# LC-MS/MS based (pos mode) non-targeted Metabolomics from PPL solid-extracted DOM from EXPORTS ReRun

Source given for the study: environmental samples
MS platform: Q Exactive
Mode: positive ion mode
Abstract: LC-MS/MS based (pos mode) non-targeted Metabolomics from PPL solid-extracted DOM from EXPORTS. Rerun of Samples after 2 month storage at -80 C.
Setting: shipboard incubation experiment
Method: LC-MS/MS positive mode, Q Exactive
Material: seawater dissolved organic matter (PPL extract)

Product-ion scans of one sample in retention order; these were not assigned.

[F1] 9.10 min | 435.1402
412.1234 [999]
407.1174 [341]
389.1070 [288]
218.0111 [242]
74.0971 [220]
430.1336 [203]
217.9854 [111]
394.1143 [82]
303.3217 [59]
369.0810 [56]

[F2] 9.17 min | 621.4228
74.0971 [999]
183.1624 [429]
185.1595 [126]
147.1854 [88]
221.9743 [72]
304.9422 [36]
124.0921 [28]

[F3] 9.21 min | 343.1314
343.1307 [999]
217.7547 [159]
217.7803 [139]
303.3160 [90]
240.2326 [77]
325.1802 [64]
133.1008 [58]
269.1524 [58]
283.1710 [57]
303.3503 [49]

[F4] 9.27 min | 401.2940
74.0970 [999]
343.1310 [189]
217.0329 [143]
217.0594 [119]
183.1619 [102]
80.9482 [82]
57.0703 [46]
303.3099 [38]
95.0857 [34]
161.9775 [31]

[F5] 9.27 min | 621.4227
74.0970 [999]
183.1621 [452]
185.1597 [110]
147.1858 [77]
295.7772 [32]

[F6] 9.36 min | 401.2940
74.0971 [999]
217.0436 [283]
343.1311 [217]
183.1620 [86]
303.3341 [61]
80.9482 [57]
75.1003 [44]
107.0860 [42]
121.1011 [35]
57.0705 [31]

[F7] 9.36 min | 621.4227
74.0970 [999]
183.1623 [470]
185.1590 [104]
147.1856 [102]
544.1730 [40]
402.1369 [37]
164.9660 [34]
300.2773 [33]
241.9183 [32]
69.0705 [32]

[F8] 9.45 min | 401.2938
74.0970 [999]
343.1310 [385]
217.0429 [321]
80.9484 [114]
183.1620 [110]
303.3259 [85]
147.1861 [43]
119.0856 [41]
238.9745 [36]
138.0977 [35]

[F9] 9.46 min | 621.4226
74.0971 [999]
183.1622 [471]
185.1586 [108]
147.1852 [83]
287.7055 [31]

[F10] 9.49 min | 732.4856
74.0970 [999]
183.1622 [540]
185.1591 [257]
147.1854 [102]
303.3215 [45]
277.1360 [34]
135.9744 [31]
131.0854 [29]

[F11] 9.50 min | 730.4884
74.0971 [999]
183.1623 [665]
185.1590 [110]
147.1855 [85]
292.2296 [39]
59.0498 [32]
562.6069 [30]
280.1680 [27]
96.8848 [27]
334.0414 [27]

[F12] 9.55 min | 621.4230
74.0970 [999]
183.1623 [401]
185.1590 [100]
221.0623 [100]
147.1857 [93]
89.0598 [38]
57.0708 [30]
303.3389 [30]
603.6853 [30]
447.2381 [29]

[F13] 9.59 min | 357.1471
357.1467 [999]
74.0971 [75]
81.0702 [72]
339.1972 [70]
310.8982 [67]
95.0857 [66]
171.1165 [64]
131.0853 [59]
57.0704 [56]
303.3074 [54]

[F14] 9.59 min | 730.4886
74.0970 [999]
183.1623 [725]
185.1590 [143]
147.1860 [129]
57.0704 [40]
292.2261 [40]
217.8742 [26]
298.2226 [24]
79.0424 [23]
78.9498 [21]

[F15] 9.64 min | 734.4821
74.0970 [999]
183.1618 [397]
185.1588 [358]
147.1861 [117]
184.0727 [82]
516.8568 [62]
561.3384 [60]
653.6154 [58]
630.2281 [53]
151.1973 [51]

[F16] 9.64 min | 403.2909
74.0970 [999]
217.0406 [334]
375.1694 [310]
398.1818 [136]
303.3298 [72]
343.1308 [68]
57.0705 [53]
147.1853 [51]
183.1616 [47]
81.0700 [42]

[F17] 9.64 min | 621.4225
74.0970 [999]
183.1620 [485]
218.0427 [154]
185.1593 [110]
621.4181 [87]
450.1911 [77]
147.1853 [58]
57.0705 [40]
303.3456 [38]
303.3117 [30]

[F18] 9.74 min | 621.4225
74.0970 [999]
183.1622 [538]
147.1857 [128]
185.1585 [113]
621.4160 [31]
351.6853 [29]
63.0853 [26]
200.9023 [26]
110.1129 [25]
61.0057 [25]

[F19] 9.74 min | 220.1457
205.1220 [999]
220.1445 [775]
155.9328 [225]
190.0245 [116]
94.0654 [106]
193.0322 [100]
94.0863 [89]
67.0035 [87]
167.9109 [78]

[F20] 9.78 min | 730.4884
74.0970 [999]
183.1622 [837]
185.1591 [153]
218.1507 [153]
147.1856 [147]
403.2838 [41]
650.4536 [34]
292.2275 [30]
287.0045 [28]
294.2259 [28]

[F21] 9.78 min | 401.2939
74.0970 [999]
343.1315 [590]
80.9484 [157]
183.1626 [88]
81.0703 [39]
109.1010 [35]
283.8473 [35]
64.0821 [34]

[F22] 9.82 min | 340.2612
74.0970 [999]
98.9846 [350]
57.0706 [104]
219.2222 [72]
219.1963 [53]
155.0466 [51]
303.3314 [30]
74.0470 [25]
313.2419 [24]

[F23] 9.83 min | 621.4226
74.0970 [999]
183.1624 [504]
621.4147 [95]
147.1858 [91]
185.1598 [75]
315.3217 [30]
131.1437 [27]

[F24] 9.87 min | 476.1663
74.0970 [999]
412.1252 [266]
389.1072 [261]
407.1172 [247]
369.0805 [195]
57.0707 [102]
365.0693 [68]
356.9575 [67]
166.1348 [62]
229.8844 [61]

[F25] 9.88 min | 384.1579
343.1310 [999]
74.0970 [849]
223.9350 [162]
80.9483 [95]
212.1147 [70]
57.0707 [66]
371.1745 [64]

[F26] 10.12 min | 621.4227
74.0970 [999]
183.1621 [631]
185.1594 [128]
147.1854 [88]
220.9675 [66]
132.0837 [37]
247.9994 [37]
584.6277 [36]
519.7239 [36]
276.0627 [36]

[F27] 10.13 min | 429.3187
429.3190 [999]
371.1623 [250]
217.1046 [190]
80.9483 [39]
74.0971 [33]
371.2120 [21]
71.0499 [16]
95.0858 [15]
380.0115 [15]
162.1444 [14]

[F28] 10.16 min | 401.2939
74.0971 [999]
343.1317 [283]
183.1617 [137]
80.9484 [68]
383.2713 [49]
81.0700 [43]
121.1003 [38]
67.0546 [37]
95.0500 [31]
90.9471 [30]

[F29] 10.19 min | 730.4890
74.0971 [999]
183.1624 [718]
185.1597 [124]
147.1855 [100]
346.2516 [32]
244.2142 [30]
127.8269 [30]
303.3332 [27]
147.8183 [26]
338.0497 [26]

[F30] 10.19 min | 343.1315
343.1314 [999]
222.1340 [115]
147.1167 [78]
95.0859 [63]
69.8838 [51]
332.3642 [45]
293.7241 [44]
193.1664 [43]
96.8696 [40]

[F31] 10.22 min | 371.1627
371.1631 [999]
165.0547 [688]
57.0706 [222]
259.0961 [217]
217.0425 [132]
74.0970 [79]
303.3293 [29]
137.0596 [27]
155.0340 [26]
109.0653 [21]

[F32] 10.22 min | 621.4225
74.0971 [999]
183.1622 [529]
218.1651 [191]
185.1589 [119]
147.1849 [77]
303.3391 [40]
54.9620 [29]

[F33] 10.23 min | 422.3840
74.0971 [999]
57.0705 [111]
303.3201 [40]
349.1778 [36]
195.8674 [31]
150.0713 [29]
61.0511 [29]

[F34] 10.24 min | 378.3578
74.0970 [999]
242.9910 [208]
217.9268 [165]
57.0705 [93]
140.0378 [39]
303.3418 [36]
237.1303 [30]
299.0529 [29]
224.9799 [26]
209.1290 [26]

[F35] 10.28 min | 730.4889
74.0971 [999]
183.1624 [828]
185.1590 [185]
147.1855 [129]
220.2529 [83]
292.2264 [56]
401.2940 [24]
184.9262 [22]
119.0804 [20]

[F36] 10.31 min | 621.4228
74.0970 [999]
183.1623 [435]
185.1590 [115]
147.1854 [90]
303.3192 [43]
501.5614 [27]
279.3291 [27]
621.4173 [25]
501.6701 [24]
514.5053 [24]

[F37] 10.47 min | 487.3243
487.3299 [999]
371.1634 [496]
217.0850 [329]
429.3199 [267]
80.9484 [194]
74.0969 [93]
371.2126 [67]
303.3441 [43]
404.9135 [37]
105.9852 [31]

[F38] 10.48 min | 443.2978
443.2941 [999]
217.0581 [264]
385.2905 [127]
74.0968 [105]
57.0705 [58]
303.3261 [56]
385.1760 [43]
426.2170 [38]
413.9498 [26]
80.9479 [26]

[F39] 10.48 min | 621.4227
74.0970 [999]
183.1624 [536]
185.1594 [126]
147.1854 [97]
580.9386 [22]
621.4194 [22]

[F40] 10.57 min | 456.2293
74.0970 [999]
219.0333 [232]
302.2448 [123]
57.0705 [110]
171.0139 [75]
303.3367 [45]
231.2790 [43]
326.1495 [40]
145.0442 [39]
94.1180 [38]

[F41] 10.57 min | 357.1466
357.1472 [999]
217.0833 [248]
91.0580 [205]
287.0063 [138]
73.0473 [132]
303.3299 [68]
82.9456 [62]
74.0969 [56]
217.0580 [56]
80.9482 [52]

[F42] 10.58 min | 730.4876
74.0970 [999]
183.1623 [865]
185.1593 [169]
147.1856 [129]
217.0423 [91]
292.2280 [37]
401.2924 [28]
294.2245 [26]
57.0707 [23]
80.9484 [21]

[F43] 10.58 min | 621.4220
74.0970 [999]
183.1622 [504]
185.1591 [112]
147.1853 [82]
303.3165 [30]
303.3541 [28]

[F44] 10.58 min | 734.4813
74.0970 [999]
183.1624 [514]
185.1591 [462]
184.0730 [229]
217.0695 [171]
147.1856 [139]
217.0427 [87]
294.2254 [57]
80.9482 [55]
303.3195 [54]

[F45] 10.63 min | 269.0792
142.9385 [999]
269.0794 [489]
80.9483 [143]
82.9452 [87]
137.9989 [53]
117.9910 [49]
136.0011 [40]
174.1174 [37]
70.0749 [33]

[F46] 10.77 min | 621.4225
74.0970 [999]
183.1622 [463]
185.1589 [105]
147.1857 [97]
57.0707 [25]

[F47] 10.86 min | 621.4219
74.0970 [999]
183.1622 [544]
358.2357 [351]
340.2704 [207]
185.1594 [145]
322.2588 [105]
147.1857 [102]
340.2254 [77]
381.2517 [49]
217.9271 [31]

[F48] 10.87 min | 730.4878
74.0970 [999]
183.1622 [837]
185.1593 [158]
147.1856 [131]
292.2274 [34]
401.2952 [22]
303.3357 [22]

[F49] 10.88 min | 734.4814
74.0970 [999]
185.1591 [534]
183.1621 [528]
147.1854 [103]
294.2252 [40]
184.0726 [38]
57.0705 [36]
75.1005 [30]
405.2889 [29]
184.1667 [29]

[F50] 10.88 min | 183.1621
74.0970 [999]
113.9639 [278]
131.9743 [141]
57.0706 [87]
159.9690 [63]
72.9378 [60]
56.9429 [34]
141.9587 [31]
97.9695 [31]
90.9482 [26]

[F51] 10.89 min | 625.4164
74.0970 [999]
185.1592 [296]
183.1622 [201]
147.1852 [98]
75.1004 [51]
303.3181 [39]
184.1657 [30]
489.7892 [28]
149.9253 [26]
531.3384 [26]

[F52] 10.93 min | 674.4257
74.0970 [999]
183.1623 [655]
217.7793 [328]
185.1591 [138]
147.1852 [122]
303.3354 [71]
57.0707 [37]

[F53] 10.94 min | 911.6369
74.0971 [999]
400.2882 [153]
473.3755 [105]
75.1003 [33]
158.0453 [30]
187.1358 [27]
720.1788 [26]
100.1063 [26]
353.0865 [25]
137.1115 [23]

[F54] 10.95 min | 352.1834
74.0970 [999]
132.0550 [426]
134.0522 [201]
96.0786 [168]
80.9485 [84]
303.3425 [50]
262.8621 [40]
59.9644 [40]
77.8767 [40]
67.9846 [38]

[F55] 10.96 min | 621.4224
74.0970 [999]
183.1623 [534]
185.1591 [137]
147.1857 [112]
217.9754 [26]

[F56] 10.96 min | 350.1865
74.0970 [999]
132.0552 [619]
96.0789 [208]
89.0600 [44]

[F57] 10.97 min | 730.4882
74.0970 [999]
183.1621 [920]
185.1588 [164]
147.1857 [116]
292.2263 [38]
403.2899 [30]
294.2248 [27]
57.0704 [24]
401.2952 [23]

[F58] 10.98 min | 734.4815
74.0970 [999]
183.1622 [493]
185.1592 [450]
147.1855 [129]
218.1609 [125]
294.2246 [48]
184.1642 [28]
403.2890 [28]
303.3196 [24]
316.8434 [23]

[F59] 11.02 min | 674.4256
74.0970 [999]
183.1623 [621]
217.7713 [316]
147.1852 [127]
185.1586 [121]
57.0706 [66]
303.3304 [55]
251.7737 [50]
492.4926 [50]
143.9020 [49]

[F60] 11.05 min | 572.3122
74.0970 [999]
132.0552 [611]
134.0524 [353]
96.0791 [96]
183.1630 [76]
207.1417 [71]
205.1451 [68]
229.1486 [65]
522.7177 [59]
246.2604 [56]

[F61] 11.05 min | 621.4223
74.0970 [999]
183.1623 [488]
185.1593 [119]
147.1855 [90]
217.9673 [34]

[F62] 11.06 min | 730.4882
74.0970 [999]
183.1623 [897]
185.1595 [167]
147.1856 [150]
292.2292 [47]
219.1335 [42]
294.2251 [32]
57.0707 [29]
401.2933 [28]
403.2911 [26]

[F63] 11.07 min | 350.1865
74.0970 [999]
132.0553 [674]
96.0787 [161]
80.9486 [46]

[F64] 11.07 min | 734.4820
74.0970 [999]
183.1622 [519]
185.1593 [457]
217.0336 [161]
147.1860 [130]
57.0707 [58]
303.3412 [47]
89.0602 [46]
75.1004 [32]
217.0590 [32]

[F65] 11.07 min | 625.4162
74.0970 [999]
185.1594 [305]
183.1626 [261]
147.1855 [84]
303.3435 [35]
57.0705 [32]
75.1003 [29]
539.0428 [27]
167.1827 [26]
613.6741 [26]

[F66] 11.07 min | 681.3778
74.0970 [999]
132.0549 [263]
217.1999 [155]
134.0521 [130]
183.1616 [65]
205.1440 [57]
243.1185 [52]
75.1002 [46]
217.2264 [46]
352.1810 [46]

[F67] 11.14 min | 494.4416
74.0970 [999]
57.0705 [110]
303.3396 [45]
314.2432 [31]
66.0726 [31]
367.7509 [30]
102.0437 [30]
441.9364 [29]
419.1391 [28]

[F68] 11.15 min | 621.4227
74.0971 [999]
183.1623 [486]
185.1592 [129]
217.9157 [91]
147.1856 [87]

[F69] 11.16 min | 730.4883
74.0970 [999]
183.1623 [793]
185.1593 [168]
147.1854 [110]
292.2279 [48]
303.3208 [29]
57.0707 [20]

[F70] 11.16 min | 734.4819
74.0971 [999]
183.1624 [429]
185.1593 [338]
219.1020 [118]
147.1852 [99]
294.2233 [35]
669.5997 [26]
549.0642 [24]
451.8121 [23]

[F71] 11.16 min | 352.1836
74.0970 [999]
132.0552 [450]
134.0520 [164]
96.0788 [126]
303.3211 [58]
80.9481 [50]
214.0677 [47]
118.0206 [39]
240.8739 [38]
177.1081 [38]

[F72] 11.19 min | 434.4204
74.0970 [999]
57.0705 [138]
219.1461 [109]
219.1202 [71]
303.3395 [38]
388.8068 [32]

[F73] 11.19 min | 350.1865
74.0970 [999]
132.0551 [659]
96.0789 [147]
80.9483 [73]
89.0604 [52]
318.0643 [43]
146.8961 [40]

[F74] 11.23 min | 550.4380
74.0970 [999]
57.0706 [114]
298.3484 [85]
429.2449 [49]
417.3013 [42]
126.8833 [39]
201.2416 [39]
388.7739 [38]
60.9939 [33]

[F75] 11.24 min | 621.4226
74.0970 [999]
183.1622 [506]
198.1486 [200]
147.1857 [127]
185.1594 [102]
217.9277 [45]
217.9011 [43]
170.1536 [35]

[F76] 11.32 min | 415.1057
357.1473 [999]
80.9484 [294]
74.0968 [81]
316.1049 [52]
62.0027 [44]
290.7803 [44]
86.8960 [43]
233.2323 [42]
179.9818 [40]

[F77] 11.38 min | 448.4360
74.0971 [999]
303.3289 [105]
57.0707 [92]
413.3483 [47]

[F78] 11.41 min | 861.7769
98.0969 [999]
226.1437 [213]
74.0972 [112]
225.1600 [44]
208.1332 [28]

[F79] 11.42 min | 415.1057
357.1471 [999]
80.9485 [247]
398.1719 [61]
74.0968 [48]
357.0962 [41]
303.3432 [40]
156.2025 [30]
303.3106 [29]
218.9854 [28]
380.7279 [26]

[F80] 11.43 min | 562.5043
74.0971 [999]
217.9345 [297]
210.1853 [146]
57.0706 [95]
303.3378 [73]
248.9780 [52]
474.0596 [52]
353.8652 [41]
369.3858 [41]
269.1399 [41]

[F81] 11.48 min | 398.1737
357.1470 [999]
218.0229 [315]
74.0967 [126]
80.9484 [110]
398.1720 [83]
119.0808 [47]
93.1164 [43]

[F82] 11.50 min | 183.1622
74.0970 [999]
113.9640 [447]
131.9744 [182]
159.9693 [128]
72.9379 [75]
57.0708 [73]
56.9429 [46]
97.9688 [43]
141.9586 [42]
90.9483 [29]

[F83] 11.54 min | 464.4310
74.0970 [999]
217.7531 [175]
357.1472 [147]
57.0706 [141]
303.3340 [93]
311.2556 [62]
61.9662 [47]

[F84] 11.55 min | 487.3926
74.0970 [999]
371.1638 [773]
80.9482 [363]
303.3475 [230]
57.0706 [130]
108.1089 [99]

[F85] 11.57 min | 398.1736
357.1468 [999]
74.0969 [71]
80.9483 [61]
398.1723 [51]
357.0965 [43]
82.0797 [36]
167.0289 [34]
290.8957 [31]
91.9725 [30]

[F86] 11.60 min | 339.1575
142.9386 [999]
339.1566 [532]
224.6243 [107]
134.3090 [60]
58.8727 [58]
52.8364 [51]
240.1735 [48]
67.1824 [47]

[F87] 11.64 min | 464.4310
74.0971 [999]
357.1467 [265]
352.0831 [59]
131.0238 [57]

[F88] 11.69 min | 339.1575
142.9385 [999]
339.1571 [455]
303.3321 [68]
198.1068 [50]

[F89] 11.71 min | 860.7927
98.0969 [999]
225.1598 [308]
74.0971 [163]
208.1331 [159]
128.0704 [45]
180.1380 [21]

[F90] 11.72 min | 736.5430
74.0970 [999]
57.0705 [155]
495.2659 [96]
357.1457 [59]
383.1388 [47]
551.3282 [46]
439.2028 [39]
455.3589 [38]
607.3842 [37]
154.1232 [24]

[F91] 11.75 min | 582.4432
74.0971 [999]
357.1441 [175]
57.0705 [85]
80.9483 [68]
303.3367 [67]
400.1367 [67]
117.1362 [59]
185.9324 [55]
358.1542 [54]
245.9501 [50]

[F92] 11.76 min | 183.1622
74.0970 [999]
113.9639 [857]
131.9745 [383]
159.9695 [188]
72.9377 [174]
56.9430 [117]
57.0705 [96]
97.9691 [96]
141.9593 [83]
90.9482 [75]

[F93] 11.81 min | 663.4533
495.2660 [999]
439.2032 [712]
383.1407 [579]
327.0778 [432]
551.3288 [341]
57.0706 [259]
607.3908 [89]
55.0280 [38]
251.0453 [24]
383.0858 [24]

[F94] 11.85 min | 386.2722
74.0971 [999]
57.0704 [202]
303.3255 [128]
184.7738 [50]
73.0288 [50]
221.9426 [47]
117.8955 [47]
69.0505 [45]
133.8844 [44]
68.9429 [40]

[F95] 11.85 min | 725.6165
725.6201 [999]
444.3483 [202]
74.0968 [53]
443.3594 [47]
357.1482 [41]
177.8158 [39]
225.7757 [30]
151.8274 [29]

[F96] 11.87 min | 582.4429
74.0970 [999]
218.0913 [313]
357.1478 [118]
294.2915 [49]
146.1762 [49]
347.1147 [47]

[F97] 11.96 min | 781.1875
781.1875 [999]
74.0967 [121]
91.0584 [74]
179.9433 [61]
501.7497 [61]
144.8334 [55]

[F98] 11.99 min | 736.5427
74.0970 [999]
57.0707 [120]
495.2680 [109]
357.1445 [61]
439.2026 [57]
455.3584 [56]
551.3262 [51]
457.3771 [46]
607.3908 [34]
383.1423 [31]

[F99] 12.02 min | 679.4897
74.0970 [999]
357.1456 [131]
303.3311 [108]
75.1001 [55]
145.0663 [52]
656.7385 [49]
350.3805 [47]
298.8601 [46]
200.0307 [45]
152.1821 [44]

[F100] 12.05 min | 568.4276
74.0970 [999]
217.1536 [250]
217.1278 [123]
303.3423 [85]
303.3064 [49]
431.1216 [46]
423.9133 [45]
57.0707 [45]
150.9933 [43]
88.9096 [42]
